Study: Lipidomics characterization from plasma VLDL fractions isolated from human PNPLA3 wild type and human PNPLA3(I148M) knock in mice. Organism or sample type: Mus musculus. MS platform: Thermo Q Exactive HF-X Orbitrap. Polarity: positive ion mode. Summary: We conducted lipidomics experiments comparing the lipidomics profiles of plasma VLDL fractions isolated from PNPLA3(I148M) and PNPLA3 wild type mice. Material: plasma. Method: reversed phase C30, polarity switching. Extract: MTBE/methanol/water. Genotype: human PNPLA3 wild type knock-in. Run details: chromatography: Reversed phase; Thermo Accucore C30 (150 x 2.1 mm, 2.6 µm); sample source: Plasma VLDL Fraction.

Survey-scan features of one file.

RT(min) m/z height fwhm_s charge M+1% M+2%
1.09 215.1255 4.1e6 11 1 10 -
1.09 209.2013 9.3e5 9 1 16 -
1.09 239.1115 8.3e5 13 1 10 -
1.11 243.1203 7.1e5 9 - - -
1.14 257.1359 5.4e6 9 1 12 -
1.14 285.1307 5.1e5 12 - - -
1.15 273.1671 4.0e6 9 1 12 -
1.15 229.1411 3.7e6 10 1 10 -
1.15 233.0785 1.1e6 13 1 14 -
1.15 271.1515 1.1e6 16 1 14 -
1.15 235.1540 1.0e6 10 - - -
1.15 269.1359 8.0e5 10 - - -
1.15 331.2087 5.5e5 9 - - -
1.17 315.1777 1.3e6 10 1 14 7
1.17 252.1806 9.3e5 11 - - -
1.20 299.1101 2.2e7 9 1 13 2
1.20 261.1097 6.4e6 12 1 14 -
1.20 277.1282 4.5e6 10 1 14 -
1.20 254.1362 3.6e6 10 1 12 -
1.20 294.1546 3.0e6 10 1 10 -
1.20 207.1592 3.0e6 9 1 11 8
1.20 322.1859 2.1e6 10 1 13 -
1.20 224.1857 1.8e6 10 1 11 32
1.20 251.1854 1.7e6 11 1 12 -
1.20 232.1544 1.2e6 10 - - -
1.20 310.2222 9.0e5 9 - - -
1.20 293.1958 8.0e5 11 - - -
1.20 244.1908 7.6e5 10 1 14 32
1.20 216.1959 6.5e5 11 1 16 30
1.20 203.0915 6.0e5 10 - - -
1.20 315.0838 5.8e5 9 1 17 -
1.21 247.1540 8.2e5 10 1 13 -
1.21 264.1806 7.9e5 10 - - -
1.21 250.1778 7.8e5 12 - - -
1.21 365.1920 5.4e5 10 - - -
1.24 239.1278 5.5e5 12 1 15 -
1.24 279.0933 5.0e5 11 1 26 -
1.25 228.1959 1.6e6 12 1 15 -
1.27 357.9561 1.6e6 11 1 13 54
1.27 207.1703 1.0e6 12 1 8 -
1.28 423.1989 6.5e5 11 1 25 -
1.33 317.1359 1.3e6 12 1 18 -
1.34 299.1827 9.9e5 12 1 14 -
1.34 230.1904 9.2e5 8 1 17 -
1.36 255.1564 5.3e5 13 - - -
1.36 338.2535 5.1e5 10 - - -
1.39 225.1961 4.3e6 6 1 16 4
1.39 249.2059 1.0e6 7 1 14 -
1.39 315.1217 8.6e5 11 1 18 -
1.39 271.1878 6.3e5 7 - - -
1.39 266.2324 5.3e5 7 1 13 -
1.40 244.2059 2.2e7 5 1 18 2
1.40 337.1044 5.6e6 9 1 20 3
1.40 332.1490 1.5e6 10 1 21 -
1.46 288.2895 6.3e5 14 1 17 -
1.49 272.2582 5.6e5 12 1 22 -
1.51 242.2841 4.8e5 9 1 18 -
1.54 214.2529 1.1e6 10 1 17 -
1.60 230.2478 1.3e6 10 1 15 -
1.61 304.2997 1.2e6 13 1 23 -
1.61 403.3894 1.2e6 9 1 26 -
1.64 306.2636 2.8e6 8 1 16 2
1.69 264.1745 5.3e5 7 1 31 -
1.73 429.4051 1.0e6 11 1 30 -
1.76 226.0120 6.1e5 4 - - -
1.76 242.0348 6.0e5 4 - - -
1.78 343.1539 2.0e6 11 1 22 3
1.78 388.2116 1.2e6 11 1 25 -
1.79 365.1358 7.2e6 11 1 22 3
1.79 360.1803 3.0e6 10 1 22 4
1.82 470.3687 4.8e5 11 1 29 -
1.84 310.1798 9.1e5 11 1 31 -
1.84 426.3424 5.5e5 11 1 27 -
1.85 232.1120 8.7e5 8 1 17 -
1.87 291.2315 6.6e5 11 1 19 -
1.87 312.2295 5.6e5 9 1 22 -
1.87 382.3162 5.1e5 10 1 20 -
1.88 267.1718 6.0e6 9 1 14 -
1.91 455.4207 7.5e5 13 1 31 -
2.02 279.1590 4.7e6 9 1 18 2
2.02 301.1409 1.4e6 9 1 18 -
2.02 324.2167 6.8e5 10 1 17 -
2.06 475.4471 4.9e5 9 1 32 -
2.11 431.4209 1.3e7 9 1 28 4
2.26 332.3310 2.5e6 12 1 24 4
2.26 353.9360 8.6e5 207 - - -
2.27 457.4364 1.1e7 13 1 31 5
2.33 403.2327 1.0e6 11 1 21 -
2.33 425.2144 1.0e6 11 1 23 -
2.39 387.3944 9.9e5 11 1 24 -
2.57 413.4101 9.1e5 30 1 27 -
2.71 242.0349 1.1e6 4 - - -
2.71 226.0122 8.0e5 4 - - -
2.71 261.1308 7.3e5 4 - - -
2.71 261.0659 6.3e5 4 - - -
2.71 305.1571 6.2e5 3 - - -
2.71 208.0394 5.4e5 194 - - -
2.74 293.2474 5.6e5 11 1 23 -
2.78 330.3365 1.0e6 8 1 21 -
3.01 356.3522 9.2e5 9 1 26 -
